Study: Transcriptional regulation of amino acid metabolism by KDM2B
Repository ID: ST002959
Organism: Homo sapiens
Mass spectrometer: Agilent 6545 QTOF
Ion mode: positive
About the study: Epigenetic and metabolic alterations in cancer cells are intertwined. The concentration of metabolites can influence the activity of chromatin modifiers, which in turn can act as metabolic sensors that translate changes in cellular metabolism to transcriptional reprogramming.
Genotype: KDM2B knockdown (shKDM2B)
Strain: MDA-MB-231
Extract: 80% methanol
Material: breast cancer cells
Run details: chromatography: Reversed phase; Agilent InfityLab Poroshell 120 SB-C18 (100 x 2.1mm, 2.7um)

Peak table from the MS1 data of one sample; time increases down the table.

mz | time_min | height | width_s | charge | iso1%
348.1396 | 2.15 | 3.6e5 | 4 | 1 | 13
139.0863 | 2.15 | 1.8e5 | 38 | - | -
164.9842 | 2.17 | 9.5e5 | 15 | - | -
437.1325 | 2.17 | 7.7e5 | 6 | 1 | 15
301.0515 | 2.17 | 3.4e5 | 6 | 1 | 7
304.0659 | 2.17 | 2.9e5 | 6 | 1 | 14
141.0154 | 2.17 | 2.8e5 | 4 | - | -
115.0390 | 2.17 | 2.6e5 | 17 | - | -
237.0898 | 2.17 | 2.4e5 | 4 | 1 | 20
294.1810 | 2.17 | 1.9e5 | 4 | - | -
218.9582 | 2.17 | 1.7e5 | 5 | - | -
267.1444 | 2.18 | 1.3e6 | 5 | - | -
181.9868 | 2.18 | 8.0e5 | 13 | - | -
205.1180 | 2.19 | 2.9e5 | 4 | - | -
277.0848 | 2.20 | 4.1e5 | 5 | 1 | 9
85.0289 | 2.20 | 3.9e5 | 48 | - | -
295.0949 | 2.20 | 3.5e5 | 5 | 1 | 11
249.0534 | 2.20 | 2.1e5 | 6 | - | -
194.1171 | 2.21 | 4.0e5 | 25 | - | -
120.9808 | 2.21 | 3.8e5 | 13 | - | -
89.0713 | 2.21 | 2.8e5 | 6 | - | -
464.3722 | 2.23 | 1.8e5 | 23 | - | -
185.1642 | 2.24 | 1.2e6 | 5 | 1 | 11
503.1505 | 2.24 | 9.3e5 | 4 | 1 | 24
269.1600 | 2.24 | 4.0e5 | 4 | - | -
129.0544 | 2.24 | 1.8e5 | 14 | - | -
305.0975 | 2.25 | 6.1e5 | 6 | - | -
132.1017 | 2.25 | 4.4e5 | 15 | - | -
290.1341 | 2.25 | 2.8e5 | 4 | - | -
149.0119 | 2.25 | 2.1e5 | 19 | - | -
121.0647 | 2.26 | 9.5e5 | 4 | - | -
208.0631 | 2.26 | 7.2e5 | 6 | - | -
282.0054 | 2.26 | 5.8e5 | 6 | 1 | 14
313.0237 | 2.26 | 4.7e5 | 7 | 1 | 15
226.0446 | 2.26 | 4.4e5 | 7 | - | -
462.0716 | 2.26 | 4.1e5 | 4 | 1 | 41
227.1381 | 2.26 | 3.5e5 | 7 | - | -
486.1715 | 2.26 | 3.2e5 | 5 | 1 | 29
342.0719 | 2.26 | 3.1e5 | 3 | - | -
689.0749 | 2.26 | 2.8e5 | 6 | 1 | 14
375.2226 | 2.26 | 1.9e5 | 5 | - | -
384.6783 | 2.26 | 1.8e5 | 4 | - | -
157.1220 | 2.26 | 1.6e5 | 22 | - | -
279.1002 | 2.26 | 1.6e5 | 7 | - | -
220.0363 | 2.27 | 6.2e5 | 5 | - | -
266.0327 | 2.27 | 4.4e5 | 8 | 1 | 14
107.0492 | 2.27 | 4.3e5 | 5 | - | -
221.0913 | 2.27 | 3.3e5 | 4 | - | -
241.1540 | 2.27 | 3.1e5 | 32 | - | -
109.0649 | 2.27 | 2.5e5 | 5 | - | -
299.0077 | 2.27 | 2.0e5 | 6 | - | -
366.1151 | 2.27 | 1.9e5 | 4 | - | -
598.1447 | 2.27 | 1.8e5 | 3 | - | -
361.1384 | 2.27 | 1.7e5 | 4 | - | -
94.0416 | 2.27 | 1.7e5 | 4 | - | -
477.1462 | 2.29 | 8.1e5 | 4 | 1 | 25
318.0541 | 2.29 | 7.4e5 | 4 | - | -
189.1230 | 2.29 | 3.6e5 | 5 | - | -
407.1095 | 2.29 | 3.6e5 | 5 | 1 | 19
423.1057 | 2.29 | 2.2e5 | 4 | - | -
415.1388 | 2.29 | 1.9e5 | 3 | - | -
334.0287 | 2.29 | 1.7e5 | 4 | - | -
262.0374 | 2.31 | 4.3e5 | 7 | - | -
341.1300 | 2.31 | 1.6e5 | 3 | - | -
326.1226 | 2.31 | 1.6e5 | 8 | - | -
247.1282 | 2.32 | 6.7e5 | 5 | 1 | 10
360.0824 | 2.33 | 5.3e5 | 6 | 1 | 14
352.1163 | 2.33 | 5.1e5 | 5 | 1 | 13
253.0847 | 2.33 | 1.6e5 | 5 | - | -
104.1071 | 2.34 | 6.0e5 | 14 | - | -
775.2100 | 2.34 | 4.1e5 | 4 | 1 | 34
246.1443 | 2.34 | 2.4e5 | 5 | - | -
405.1428 | 2.34 | 1.9e5 | 4 | 1 | 17
313.1387 | 2.34 | 1.8e5 | 4 | - | -
90.0554 | 2.35 | 1.4e6 | 6 | - | -
177.1232 | 2.35 | 7.8e5 | 6 | - | -
192.0319 | 2.35 | 2.0e5 | 4 | - | -
154.0472 | 2.36 | 8.8e5 | 5 | - | -
147.0761 | 2.38 | 2.7e5 | 31 | - | -
259.0916 | 2.38 | 2.7e5 | 6 | - | -
238.1642 | 2.38 | 1.5e5 | 4 | - | -
158.0808 | 2.39 | 2.6e5 | 6 | - | -
190.9994 | 2.40 | 1.6e5 | 4 | - | -
198.0967 | 2.40 | 1.6e5 | 14 | - | -
515.1100 | 2.41 | 2.3e5 | 5 | 1 | 21
136.9528 | 2.42 | 3.3e5 | 45 | - | -
87.0809 | 2.42 | 2.3e5 | 42 | - | -
235.1686 | 2.42 | 1.9e5 | 29 | - | -
102.9705 | 2.44 | 5.3e5 | 128 | - | -
233.1128 | 2.44 | 4.7e5 | 4 | - | -
120.9809 | 2.44 | 4.3e5 | 83 | - | -
191.1457 | 2.44 | 2.7e5 | 41 | - | -
175.9848 | 2.45 | 2.4e5 | 38 | - | -
148.9756 | 2.45 | 1.9e5 | 20 | - | -
219.1335 | 2.47 | 4.2e5 | 4 | - | -
258.1077 | 2.48 | 2.8e5 | 4 | - | -
112.0506 | 2.48 | 1.8e5 | 4 | - | -
247.1282 | 2.50 | 1.1e6 | 4 | 1 | 12
322.1057 | 2.50 | 9.7e5 | 6 | - | -
260.1600 | 2.50 | 6.6e5 | 3 | - | -
